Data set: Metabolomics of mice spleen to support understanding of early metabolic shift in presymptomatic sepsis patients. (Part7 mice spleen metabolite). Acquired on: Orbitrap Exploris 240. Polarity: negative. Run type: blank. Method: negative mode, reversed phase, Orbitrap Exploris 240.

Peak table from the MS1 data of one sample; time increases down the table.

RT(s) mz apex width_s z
697 556.720 4.5e4 58 -
697 327.906 3.8e4 16 -
697 191.946 3.3e4 18 -
697 231.939 2.9e4 42 -
697 168.836 2.8e4 5 -
697 102.934 8.1e4 13 -
697 164.895 4.2e4 39 -
697 535.807 3.4e4 4 -
697 127.867 2.4e4 7 -
698 292.883 3.8e4 20 -
698 125.870 2.8e4 15 -
698 522.776 2.6e4 5 -
698 206.966 2.5e4 8 -
699 206.855 4.9e4 22 -
699 349.903 4.5e4 192 -
699 223.951 4.4e4 53 -
699 266.896 3.8e4 17 -
699 101.981 3.8e4 27 -
699 544.819 3.7e4 28 -
699 186.934 3.4e4 15 -
699 350.858 3.1e4 18 -
699 414.851 2.8e4 8 -
699 214.880 3.9e4 5 -
699 324.846 3.5e4 11 -
699 248.922 3.4e4 12 -
699 189.940 3.2e4 5 -
699 162.933 3.0e4 10 -
699 481.793 2.8e4 6 -
699 191.937 2.6e4 7 -
699 177.962 2.4e4 5 -
700 598.854 5.5e4 70 -
700 147.942 4.3e4 9 -
700 325.907 3.5e4 17 -
700 348.839 3.4e4 5 -
700 495.791 2.6e4 4 -
700 236.879 2.5e4 7 -
701 339.233 5.1e4 5 -
701 346.864 3.9e4 11 -
701 308.864 3.9e4 15 -
701 100.953 3.1e4 9 -
701 340.203 2.8e4 10 -
701 123.911 2.6e4 20 -
701 231.871 4.4e4 63 -
701 218.952 3.7e4 19 -
701 116.907 2.8e4 3 -
701 178.949 2.5e4 12 -
702 166.994 3.6e4 27 -
702 463.890 3.3e4 4 -
702 402.851 2.7e4 3 -
703 384.874 4.3e4 20 -
703 367.877 3.8e4 16 -
703 117.000 3.2e4 14 -
703 482.811 2.5e4 5 -
703 293.179 3.8e4 5 -
703 582.881 3.5e4 37 -
703 369.877 3.1e4 3 -
703 342.825 2.9e4 14 -
703 611.717 2.7e4 10 -
704 464.164 4.5e4 28 -
704 496.790 4.4e4 133 -
704 146.884 3.9e4 37 -
704 306.859 3.4e4 15 -
704 276.896 3.3e4 12 -
704 261.881 2.6e4 12 -
704 337.875 2.4e4 7 -
705 619.767 4.9e4 59 -
705 346.863 3.3e4 3 -
705 221.954 3.1e4 5 -
705 557.814 2.5e4 5 -
705 670.028 5.2e4 6 -
705 671.030 4.9e4 3 -
705 672.027 4.5e4 5 -
705 437.814 3.7e4 16 -
705 159.887 3.4e4 15 -
705 262.888 3.1e4 12 -
706 507.876 3.4e4 47 -
706 75.009 2.4e4 6 -
707 330.899 3.3e4 7 -
707 105.017 2.7e4 12 -
707 203.074 2.2e4 3 -
707 251.915 3.9e4 17 -
707 314.848 3.1e4 7 -
708 372.900 4.2e4 14 -
708 308.864 3.5e4 7 -
708 260.902 2.9e4 7 -
708 355.849 2.7e4 17 -
708 193.997 2.7e4 12 -
708 208.977 2.6e4 13 -
708 256.921 2.6e4 7 -
709 236.920 4.5e4 23 -
709 187.873 3.5e4 8 -
709 418.846 3.5e4 17 -
709 333.864 3.4e4 14 -
709 347.841 3.3e4 10 -
709 171.947 3.2e4 10 -
709 217.872 3.0e4 21 -
709 335.881 2.9e4 10 -
709 597.790 2.9e4 3 -
709 579.813 3.8e4 16 -
709 170.833 3.7e4 37 -
709 538.826 3.0e4 9 -
709 538.801 2.9e4 5 -
709 481.793 2.7e4 7 -
709 414.851 2.6e4 7 -
709 466.796 2.3e4 6 -
710 141.936 3.4e4 18 -
710 178.904 3.4e4 14 -
710 365.884 3.2e4 8 -
710 191.946 3.7e4 10 -
710 130.984 3.4e4 14 -
710 678.796 3.1e4 7 -
710 488.780 2.2e4 4 -
711 285.853 3.4e4 39 -
711 617.767 3.4e4 16 -
711 214.926 3.3e4 13 -
711 258.890 3.3e4 5 -
711 606.788 2.9e4 3 -
712 306.908 3.2e4 6 -
712 231.924 2.6e4 10 -
712 159.008 2.5e4 6 -
712 744.784 3.4e4 11 -
712 667.704 2.9e4 9 -
712 186.853 2.7e4 5 -
712 343.893 2.7e4 5 -
712 177.962 2.6e4 5 -
712 237.959 2.5e4 7 -
712 426.103 2.4e4 7 -
713 212.921 5.5e4 18 -
713 250.884 3.9e4 15 -
713 131.944 3.0e4 5 -
713 520.910 2.8e4 7 -
714 102.934 7.7e4 11 -
714 320.834 3.9e4 25 -
714 544.819 3.8e4 16 -
714 790.696 2.7e4 9 -
714 378.844 2.5e4 8 -
714 147.935 3.8e4 23 -
715 251.938 4.7e4 42 -
715 223.951 4.4e4 13 -
715 216.870 4.3e4 37 -
715 178.961 3.7e4 11 -
715 482.811 3.5e4 33 -
715 189.940 3.3e4 9 -
715 522.777 3.2e4 9 -
715 236.879 2.7e4 5 -
715 75.009 2.3e4 6 -
716 793.691 4.3e4 76 -
716 550.800 4.2e4 24 -
716 325.907 3.4e4 6 -
716 477.779 3.3e4 5 -
716 493.819 3.3e4 5 -
716 455.787 3.2e4 22 -
716 340.203 3.1e4 19 -
716 248.922 3.1e4 14 -
716 200.859 6.9e4 5 -
716 162.934 4.3e4 22 -
716 678.798 2.8e4 4 -
716 592.764 2.7e4 6 -
717 451.808 4.3e4 35 -
717 556.720 4.0e4 18 -
717 297.925 3.8e4 50 -
717 344.864 3.4e4 11 -
717 657.717 3.4e4 7 -
717 186.888 3.2e4 9 -
717 748.724 3.1e4 7 -
717 257.906 2.6e4 5 -
718 266.896 3.6e4 9 -
718 302.874 3.5e4 55 -
718 594.838 3.1e4 6 -
718 102.934 8.2e4 4 -
718 159.887 3.4e4 11 -
718 624.754 2.7e4 9 -
718 137.896 2.5e4 9 -
719 738.767 5.2e4 22 -
719 463.890 4.3e4 23 -
719 119.033 3.9e4 7 -
719 182.902 3.8e4 73 -
719 527.808 3.2e4 21 -
719 214.880 2.8e4 5 -
719 127.867 2.6e4 14 -
720 224.909 4.2e4 105 -
720 518.831 3.7e4 43 -
720 483.792 3.6e4 7 -
720 218.868 2.8e4 5 -
720 591.761 2.7e4 7 -
720 191.937 2.6e4 11 -
720 306.924 4.1e4 6 -
720 561.865 3.7e4 18 -
720 262.858 3.5e4 24 -
720 525.772 3.4e4 11 -
720 181.907 3.4e4 3 -
720 350.858 3.2e4 15 -
720 667.704 3.1e4 5 -
720 669.749 2.6e4 7 -
720 280.869 2.2e4 7 -
721 474.192 4.9e4 86 -
721 308.864 3.8e4 11 -
722 155.897 4.5e4 49 -
722 474.781 3.9e4 58 -
722 384.874 3.4e4 9 -
722 204.974 3.2e4 9 -
722 147.942 2.6e4 15 -
722 257.920 4.6e4 49 -
722 356.130 4.6e4 5 -
722 290.890 3.2e4 21 -
722 454.135 3.1e4 11 -
722 177.952 2.7e4 4 -
722 495.791 2.4e4 5 -
723 466.795 3.6e4 18 -
723 766.696 3.0e4 4 -
723 388.890 2.7e4 21 -
723 355.849 2.6e4 6 -
723 177.962 2.6e4 7 -
723 306.908 2.5e4 4 -
724 189.889 4.1e4 182 -
724 342.854 3.5e4 24 -
724 228.897 3.5e4 10 -
724 157.863 3.2e4 20 -
724 123.911 3.0e4 8 -
724 728.812 2.6e4 8 -
724 624.754 3.5e4 49 -
724 138.899 3.1e4 13 -
724 154.974 3.1e4 6 -
724 231.939 2.8e4 9 -
724 178.949 2.7e4 5 -
725 778.712 3.6e4 32 -
725 321.872 3.1e4 21 -
725 318.872 2.8e4 7 -
725 178.961 2.8e4 3 -
726 102.934 8.1e4 7 -
726 241.914 4.8e4 5 -
726 147.947 4.2e4 42 -
726 289.895 4.1e4 83 -
726 142.929 3.3e4 6 -
726 244.884 3.2e4 12 -
726 147.935 3.1e4 9 -
726 230.905 2.5e4 11 -
726 168.836 2.5e4 4 -
726 748.723 4.2e4 7 -
726 414.851 4.0e4 10 -
726 498.850 3.3e4 4 -
726 330.899 3.3e4 7 -
726 173.876 3.1e4 9 -
726 236.879 2.8e4 7 -
726 612.749 2.6e4 5 -
726 522.776 2.5e4 8 -
727 256.868 3.5e4 28 -
727 418.847 3.2e4 4 -
727 860.677 3.2e4 10 -
728 114.949 2.9e4 12 -
728 343.893 3.7e4 13 -
728 285.853 3.5e4 24 -
728 426.829 3.5e4 30 -
728 214.880 3.1e4 3 -
728 488.778 3.0e4 5 -
728 193.997 2.8e4 7 -
729 541.824 3.6e4 12 -
729 494.816 2.5e4 5 -
729 232.840 2.2e4 6 -
730 617.768 4.2e4 9 -
730 553.876 3.2e4 5 -
730 217.872 2.8e4 10 -
730 75.009 2.8e4 7 -
730 403.850 2.6e4 8 -
730 644.851 3.4e4 6 -
730 123.911 2.9e4 9 -
731 102.957 2.7e4 7 -
731 209.929 2.5e4 6 -
732 102.934 7.4e4 9 -
732 171.947 4.2e4 12 -
732 606.039 3.5e4 4 -
732 178.904 3.1e4 5 -
732 324.908 2.6e4 8 -
732 666.766 2.3e4 6 -
732 186.888 3.6e4 13 -
732 582.881 3.6e4 41 -
732 756.740 3.6e4 7 -
732 236.920 3.4e4 7 -
732 350.858 3.2e4 5 -
732 292.883 3.2e4 15 -
732 136.906 3.2e4 26 -
732 225.905 3.0e4 5 -
732 220.945 2.9e4 5 -
732 186.853 2.6e4 12 -
732 211.911 2.4e4 7 -
732 219.869 2.3e4 5 -
733 223.951 4.6e4 90 -
733 154.974 3.0e4 16 -
733 265.148 4.4e4 51 -
733 191.937 2.8e4 12 -
733 191.946 2.8e4 6 -
733 128.871 2.8e4 13 -
733 137.896 2.7e4 8 -
734 209.923 8.9e4 55 -
734 481.793 3.2e4 6 -
734 266.897 3.1e4 18 -
734 127.867 2.4e4 9 -
735 271.874 4.3e4 47 -
735 384.874 2.8e4 5 -
735 228.897 3.8e4 12 -
735 324.847 3.2e4 5 -
735 193.840 2.7e4 12 -
736 308.864 3.0e4 5 -
736 602.765 2.7e4 4 -
736 594.838 2.4e4 5 -
737 168.836 3.6e4 5 -
737 357.922 3.5e4 17 -
737 214.880 3.2e4 8 -
737 258.890 2.8e4 5 -
737 236.920 2.3e4 3 -
737 131.944 3.4e4 10 -
737 557.814 3.3e4 5 -
737 669.749 3.2e4 18 -
737 333.865 3.0e4 9 -
737 340.203 3.0e4 21 -
737 728.811 2.7e4 8 -
738 325.906 3.2e4 5 -
738 450.843 3.1e4 9 -
738 189.940 2.9e4 8 -
739 124.891 4.1e4 204 -
739 319.889 3.1e4 4 -
739 350.858 3.0e4 5 -
739 102.933 6.6e4 6 -
739 451.808 3.4e4 18 -
739 579.812 3.2e4 21 -
739 199.894 2.8e4 5 -
739 466.796 2.7e4 6 -
740 517.779 3.4e4 33 -
741 276.896 3.7e4 31 -
741 130.984 3.4e4 14 -
741 348.839 3.2e4 14 -
741 437.814 2.8e4 4 -
741 126.905 2.5e4 4 -
741 209.929 2.3e4 5 -
741 355.849 3.4e4 22 -
741 141.936 3.3e4 14 -
741 186.888 3.1e4 8 -
741 262.888 2.7e4 7 -
741 342.825 2.7e4 5 -
742 672.780 4.3e4 117 -
742 318.798 3.9e4 53 -
742 398.887 3.4e4 30 -
742 538.801 2.9e4 8 -
742 790.697 2.8e4 5 -
742 597.790 2.6e4 7 -
742 211.911 2.3e4 5 -
743 372.901 3.4e4 20 -
743 320.834 2.9e4 7 -
743 388.890 2.6e4 13 -
743 390.873 5.4e4 69 -
743 164.895 4.2e4 11 -
743 522.776 3.7e4 18 -
743 155.897 3.4e4 14 -
743 297.925 3.3e4 16 -
743 173.876 3.2e4 7 -
743 251.915 3.2e4 12 -
743 217.872 3.0e4 12 -
744 102.933 8.9e4 6 -
744 462.878 6.8e4 8 -
744 228.897 4.0e4 5 -
744 117.000 3.4e4 19 -
744 306.924 3.2e4 5 -
744 193.997 2.8e4 8 -
744 641.776 2.6e4 8 -
744 570.845 2.4e4 6 -
745 270.971 5.2e4 106 -
745 519.778 5.0e4 11 -
745 202.929 3.5e4 16 -
745 748.725 3.4e4 5 -
745 667.704 2.5e4 4 -
745 403.849 3.4e4 12 -
745 644.850 3.2e4 6 -
746 309.857 4.0e4 41 -
746 214.926 2.9e4 6 -
746 134.988 2.6e4 9 -
746 526.182 2.5e4 6 -
747 102.934 7.9e4 5 -
747 241.914 6.0e4 9 -
747 147.947 5.2e4 3 -
747 407.879 4.8e4 24 -
747 358.841 4.6e4 15 -
747 507.875 3.5e4 4 -
747 218.868 3.3e4 4 -
747 464.164 5.0e4 20 -
747 557.871 4.1e4 23 -
747 178.961 4.0e4 5 -
747 203.074 3.3e4 8 -
747 231.939 2.7e4 9 -
747 130.940 2.7e4 7 -
747 328.891 2.7e4 13 -
748 657.717 3.3e4 19 -
748 208.977 3.0e4 10 -
748 337.876 2.8e4 13 -
748 119.033 2.4e4 5 -
749 544.819 4.0e4 30 -
749 191.946 3.8e4 19 -
749 193.839 3.4e4 3 -
749 679.705 3.1e4 32 -
749 125.870 2.9e4 9 -
749 164.895 4.0e4 39 -
